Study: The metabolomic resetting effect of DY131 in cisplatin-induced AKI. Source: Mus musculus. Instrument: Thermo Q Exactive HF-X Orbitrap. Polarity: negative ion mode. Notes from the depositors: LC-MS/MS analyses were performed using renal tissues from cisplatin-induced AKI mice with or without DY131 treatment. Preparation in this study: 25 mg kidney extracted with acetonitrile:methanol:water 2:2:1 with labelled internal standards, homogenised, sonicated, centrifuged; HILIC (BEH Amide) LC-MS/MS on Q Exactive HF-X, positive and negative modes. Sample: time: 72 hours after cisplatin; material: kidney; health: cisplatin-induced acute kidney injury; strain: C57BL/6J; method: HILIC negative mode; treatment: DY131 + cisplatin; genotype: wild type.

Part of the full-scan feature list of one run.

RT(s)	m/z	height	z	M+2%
176	110.024	7.2e6	-	-
176	303.083	6.8e6	1	-
176	111.019	6.3e6	1	-
176	200.056	3.1e6	-	-
176	306.057	2.5e6	1	-
176	152.034	2.1e6	-	-
176	140.034	1.6e6	-	-
176	122.023	8.0e5	-	-
176	82.029	6.0e5	-	-
176	153.029	3.9e5	-	-
176	331.077	3.7e5	-	-
176	124.039	3.7e5	-	-
176	94.029	2.7e5	-	-
177	487.130	6.2e6	1	-
177	555.273	9.1e5	-	-
177	211.108	5.9e5	-	-
178	325.065	3.7e5	-	-
178	190.053	3.6e5	-	-
179	217.002	1.8e6	1	-
179	723.478	3.9e5	2	-
179	201.024	3.5e5	-	-
179	511.303	3.5e5	-	-
180	279.038	1.9e7	1	30
180	208.027	9.0e5	-	-
180	149.995	3.7e5	-	-
181	192.958	2.8e5	-	-
182	507.271	6.4e5	-	-
182	768.530	3.0e5	-	-
183	483.273	6.5e5	1	-
183	112.050	3.5e5	-	-
184	226.012	1.1e6	-	-
184	337.123	7.5e5	1	-
184	228.993	7.2e5	-	-
184	326.110	5.4e5	-	-
184	162.022	5.3e5	-	-
184	178.017	3.6e5	-	-
184	228.009	3.0e5	-	-
185	198.113	2.5e5	-	-
185	135.030	1.9e8	1	-
185	92.024	5.6e6	-	-
186	171.007	1.9e7	1	32
186	134.599	4.2e5	-	-
186	266.089	3.0e5	-	-
187	302.066	5.5e7	1	34
187	134.046	1.1e7	-	-
187	152.001	6.4e6	1	6
187	166.017	5.7e6	1	4
187	213.016	2.8e6	-	-
187	226.995	2.4e6	-	-
187	94.924	1.2e6	-	-
187	270.170	7.8e5	-	-
187	329.085	2.7e5	-	-
188	229.047	5.2e6	1	33
188	92.927	1.8e6	-	-
188	170.023	1.1e6	-	-
188	142.997	1.1e6	-	-
188	146.866	1.1e6	-	-
188	215.013	8.4e5	-	-
188	108.901	7.8e5	-	-
188	272.186	6.7e5	-	-
188	208.985	5.5e5	-	-
188	110.898	4.2e5	-	-
188	148.862	3.7e5	-	-
188	130.888	3.5e5	-	-
189	144.869	1.0e6	-	-
189	128.891	3.4e5	-	-
189	103.002	2.7e5	-	-
190	214.107	4.6e5	-	-
191	361.202	2.9e5	1	-
193	140.975	5.5e5	-	-
193	87.971	3.0e5	-	-
193	193.978	2.9e5	-	-
193	236.092	2.8e5	-	-
193	173.986	1.5e6	-	-
193	222.026	9.0e5	-	-
193	186.112	3.7e5	-	-
194	129.996	6.2e5	-	-
195	221.029	1.1e6	-	-
195	329.190	1.1e6	1	-
195	117.018	9.0e5	-	-
195	228.993	4.7e5	-	-
195	184.097	3.9e5	-	-
195	173.008	2.9e5	-	-
195	237.091	2.5e5	-	-
196	135.970	8.7e5	-	-
196	735.521	4.5e5	1	-
196	192.958	3.4e5	-	-
197	737.538	8.3e5	1	38
198	208.027	1.2e6	-	-
198	181.036	5.6e5	-	-
198	592.363	4.3e5	2	-
199	98.023	4.1e7	1	-
199	244.155	1.6e6	-	-
199	759.565	7.2e5	1	-
199	202.107	6.7e5	-	-
199	762.583	6.1e5	-	-
199	113.023	3.9e5	-	-
200	201.024	3.5e5	-	-
202	111.019	3.5e6	-	-
202	87.007	1.0e6	-	-
202	155.000	8.6e5	-	-
202	141.016	8.5e5	-	-
202	356.219	7.8e5	1	-
202	137.985	7.7e5	-	-
203	217.002	1.6e6	1	-
203	869.673	5.3e5	1	-
203	871.691	4.4e5	1	-
203	117.018	3.5e5	-	-
203	172.097	1.1e7	1	-
204	196.047	3.7e5	-	-
205	157.035	4.5e7	1	-
205	114.030	4.1e6	-	-
205	97.003	2.6e6	-	-
205	95.951	4.4e5	-	-
205	140.009	4.3e5	-	-
205	195.010	2.9e5	-	-
206	103.039	1.2e7	1	-
206	162.041	1.1e6	1	-
207	210.043	1.2e6	-	-
207	350.110	5.5e5	-	-
207	859.604	4.2e5	1	14
208	192.065	1.7e7	-	-
208	188.034	3.7e5	-	-
208	144.044	2.9e5	-	-
208	374.175	2.8e5	-	-
209	761.581	6.4e6	1	12
209	759.566	3.0e6	1	-
209	687.542	4.7e5	1	-
209	737.536	4.2e5	-	-
209	685.530	2.5e5	1	-
210	170.081	1.1e6	-	-
212	139.983	7.7e6	-	-
212	141.979	7.0e5	-	-
212	129.018	4.8e5	-	-
213	626.345	9.9e5	1	-
213	602.346	8.1e5	1	-
213	869.554	3.0e5	-	-
214	183.082	1.1e6	-	-
214	178.050	3.0e5	-	-
214	163.060	3.0e5	-	-
215	101.023	3.3e6	1	-
215	883.531	2.4e6	1	-
215	909.550	1.8e6	1	19
215	223.081	1.1e6	-	-
215	172.097	8.8e5	-	-
215	907.533	4.3e5	1	-
215	224.165	3.1e5	-	-
215	843.540	2.6e5	-	-
216	885.550	1.0e7	1	15
216	216.123	1.5e6	-	-
216	464.314	2.9e5	-	-
216	188.092	2.5e5	-	-
217	578.346	1.5e6	1	-
217	881.519	1.3e6	1	-
217	115.039	8.7e5	-	-
217	117.055	8.6e5	-	-
217	524.278	7.3e5	1	-
217	462.298	6.8e5	1	-
217	504.310	3.5e5	-	-
218	500.277	1.6e6	1	-
218	186.076	1.3e6	-	-
218	857.520	1.3e6	1	-
219	158.081	7.3e6	1	-
219	810.530	4.8e6	1	15
219	834.528	9.9e5	1	24
219	832.513	2.6e5	-	-
220	190.053	1.3e6	-	-
220	436.283	7.4e5	1	-
220	808.511	6.5e5	1	-
220	806.496	4.7e5	1	-
221	582.377	8.5e6	1	7
221	508.340	1.8e6	1	-
221	861.548	4.6e5	1	-
222	580.361	1.1e6	1	-
222	782.496	1.1e6	1	19
222	506.325	2.9e5	-	-
222	568.361	2.8e5	-	-
223	578.344	8.6e5	-	-
223	833.519	4.9e5	-	-
223	554.344	1.8e7	1	6
223	156.066	4.8e6	-	-
223	243.135	5.1e5	-	-
223	786.528	4.7e5	1	-
223	788.543	2.5e5	-	-
224	480.310	6.0e6	1	4
224	255.232	5.9e5	1	-
224	1049.678	3.5e5	-	-
224	566.383	3.1e5	-	-
224	593.355	3.1e5	-	-
224	530.300	2.7e5	-	-
224	557.318	2.6e5	-	-
225	500.277	5.1e5	-	-
226	214.107	4.4e5	-	-
227	540.366	2.2e6	1	-
227	478.293	1.8e6	1	-
228	162.022	3.1e6	1	4
228	466.330	9.4e5	1	-
230	452.278	2.3e6	1	-
230	464.313	1.0e6	1	-
231	112.039	4.3e5	-	-
